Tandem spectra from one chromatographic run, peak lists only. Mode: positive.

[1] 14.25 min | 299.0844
strong (>30%): 136.062
medium (5-30%): 97.028 137.063
weak (<5%): 110.067

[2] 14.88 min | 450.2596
strong (>30%): 227.138 330.216
medium (5-30%): 173.140 181.135 217.128 232.119 295.178 331.219 337.174 414.236

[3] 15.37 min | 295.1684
strong (>30%): 136.062
medium (5-30%): 120.080 123.041 129.104 165.054
weak (<5%): 125.067 146.031 146.059 158.096 260.036

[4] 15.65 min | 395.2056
strong (>30%): 128.106
medium (5-30%): 96.082 127.042 129.107 136.075 162.076 212.127 230.139 275.164 311.156

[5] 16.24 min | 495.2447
strong (>30%): 259.116
medium (5-30%): 126.092 147.079 184.783 200.077 213.161 244.196 252.117 260.119 261.118

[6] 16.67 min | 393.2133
strong (>30%): 393.212
medium (5-30%): 102.060 110.071 114.058 128.105 136.074 141.101 149.024 176.108 201.179

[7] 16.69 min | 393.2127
strong (>30%): 393.212
medium (5-30%): 91.057 108.052 116.070 120.081 128.106 133.083 148.077 177.115 230.135

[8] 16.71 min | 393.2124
strong (>30%): 393.209
medium (5-30%): 108.044 120.078 128.108 188.112 223.110 242.108 245.119 246.069 265.091

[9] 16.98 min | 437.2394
strong (>30%): 437.234
medium (5-30%): 120.081 136.073 159.095 187.115 189.073 205.097 253.159 267.118 326.090

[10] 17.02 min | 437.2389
strong (>30%): 437.235
medium (5-30%): 98.059 129.102 143.066 152.082 167.096 188.070 229.152 230.118 287.085

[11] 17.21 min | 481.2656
strong (>30%): 481.261
medium (5-30%): 110.070 114.034 129.100 130.086 213.158 243.076 246.119 260.099 262.116

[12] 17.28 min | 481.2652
strong (>30%): 481.263
medium (5-30%): 120.064 120.083 126.052 128.040 142.085 145.056 213.117 282.100 461.055

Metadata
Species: Pseudomonas aeruginosa
Mass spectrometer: maXis
Preparation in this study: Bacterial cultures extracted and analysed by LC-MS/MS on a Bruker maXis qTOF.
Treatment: pyocyanin
Genotype: phzF2 transposon insertion mutant
Strain: PAO1 phzF2 transposon mutant
Data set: Paeruginosa PAO1 - PhzF2 metabolomics
Repository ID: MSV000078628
